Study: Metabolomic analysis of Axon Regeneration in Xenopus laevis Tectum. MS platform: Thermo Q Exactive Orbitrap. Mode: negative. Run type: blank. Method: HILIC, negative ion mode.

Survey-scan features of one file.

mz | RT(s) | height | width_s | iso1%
252.0144 | 95 | 1.9e3 | 19 | -
183.9197 | 95 | 1.3e3 | 28 | -
224.8034 | 97 | 2.3e4 | 10 | -
250.1118 | 97 | 2.0e4 | 18 | 12
328.1283 | 97 | 2.0e4 | 18 | -
176.8168 | 97 | 1.8e4 | 30 | -
132.8692 | 97 | 1.8e4 | 13 | -
118.0036 | 97 | 1.6e4 | 31 | -
336.0782 | 97 | 1.5e4 | 42 | -
220.8141 | 97 | 1.5e4 | 17 | -
182.8962 | 97 | 1.4e4 | 28 | -
298.9433 | 97 | 1.4e4 | 33 | -
300.0970 | 97 | 1.4e4 | 19 | 13
190.0037 | 97 | 1.4e4 | 29 | -
218.8170 | 97 | 1.3e4 | 21 | -
422.2306 | 97 | 1.2e4 | 88 | -
236.0960 | 97 | 1.2e4 | 19 | 16
314.1127 | 97 | 1.2e4 | 16 | 16
226.8016 | 97 | 9.1e3 | 24 | -
159.8780 | 97 | 8.4e3 | 11 | -
141.8672 | 97 | 7.9e3 | 11 | -
321.1031 | 97 | 7.7e3 | 16 | -
316.9483 | 97 | 7.4e3 | 11 | -
126.8800 | 97 | 6.8e3 | 26 | -
128.8772 | 97 | 6.0e3 | 11 | -
197.8894 | 97 | 6.0e3 | 18 | -
248.8873 | 97 | 5.9e3 | 30 | -
263.1154 | 97 | 5.9e3 | 16 | -
595.3263 | 97 | 5.8e3 | 76 | -
180.8118 | 97 | 5.7e3 | 17 | -
169.8734 | 97 | 5.4e3 | 16 | -
231.0710 | 97 | 5.4e3 | 23 | -
210.8838 | 97 | 5.0e3 | 36 | -
287.0784 | 97 | 5.0e3 | 19 | -
187.8938 | 97 | 4.9e3 | 22 | -
264.1357 | 97 | 4.8e3 | 38 | -
423.2078 | 97 | 4.8e3 | 16 | -
143.8643 | 97 | 4.6e3 | 15 | -
279.0561 | 97 | 4.5e3 | 19 | -
145.9409 | 97 | 4.5e3 | 21 | -
219.0907 | 97 | 4.4e3 | 19 | -
222.8297 | 97 | 4.1e3 | 25 | -
384.9360 | 97 | 4.0e3 | 15 | -
161.8751 | 97 | 3.8e3 | 11 | -
183.8478 | 97 | 3.5e3 | 15 | -
191.9314 | 97 | 3.4e3 | 30 | -
132.8260 | 97 | 3.3e3 | 13 | -
228.7987 | 97 | 3.1e3 | 16 | -
257.7682 | 97 | 3.1e3 | 21 | -
135.0749 | 97 | 3.1e3 | 18 | -
181.8995 | 97 | 3.0e3 | 26 | -
423.2230 | 97 | 2.9e3 | 29 | -
348.0105 | 97 | 2.6e3 | 24 | -
144.0558 | 97 | 2.5e3 | 42 | -
112.9523 | 97 | 2.5e3 | 22 | -
182.8100 | 97 | 2.4e3 | 30 | -
409.1919 | 97 | 2.3e3 | 19 | -
218.0877 | 97 | 2.2e3 | 28 | -
212.8820 | 97 | 2.2e3 | 36 | -
472.0389 | 97 | 2.1e3 | 34 | -
308.7699 | 97 | 2.1e3 | 30 | -
436.0719 | 97 | 2.1e3 | 44 | -
408.1794 | 97 | 2.0e3 | 22 | -
486.0689 | 97 | 2.0e3 | 15 | -
156.8725 | 97 | 1.9e3 | 11 | -
185.8449 | 97 | 1.9e3 | 25 | -
150.0024 | 97 | 1.8e3 | 21 | -
515.3535 | 97 | 1.8e3 | 22 | -
468.0783 | 97 | 1.8e3 | 25 | -
419.0847 | 97 | 1.7e3 | 34 | -
121.9430 | 97 | 1.6e3 | 15 | -
379.1088 | 97 | 1.4e3 | 30 | -
145.0498 | 97 | 1.3e3 | 36 | -
400.9099 | 97 | 1.2e3 | 37 | -
260.1044 | 97 | 1.2e3 | 13 | -
132.8695 | 100 | 1.8e4 | 26 | -
232.1091 | 100 | 1.1e4 | 19 | 13
260.1408 | 100 | 1.0e4 | 19 | 21
246.1250 | 100 | 7.7e3 | 22 | 24
180.8781 | 100 | 6.9e3 | 19 | -
113.0016 | 100 | 3.4e3 | 31 | -
172.1471 | 100 | 3.0e3 | 39 | -
419.2208 | 100 | 2.1e3 | 25 | -
405.2050 | 100 | 1.8e3 | 34 | -
529.6431 | 100 | 1.4e3 | 13 | -
332.1235 | 100 | 1.4e3 | 24 | -
135.9701 | 102 | 1.9e4 | 21 | -
172.0837 | 102 | 1.8e4 | 22 | -
244.8069 | 102 | 1.7e4 | 30 | -
177.8649 | 102 | 1.6e4 | 32 | -
179.8618 | 102 | 8.1e3 | 36 | -
208.0593 | 102 | 3.4e3 | 40 | -
160.8685 | 102 | 2.5e3 | 28 | -
91.8756 | 102 | 2.1e3 | 22 | -
308.1716 | 102 | 2.0e3 | 31 | -
460.2947 | 102 | 1.6e3 | 12 | -
132.0194 | 102 | 1.5e3 | 25 | -
636.3698 | 105 | 2.1e3 | 56 | -
112.9970 | 105 | 1.7e3 | 31 | -
188.9327 | 106 | 5.9e3 | 28 | -
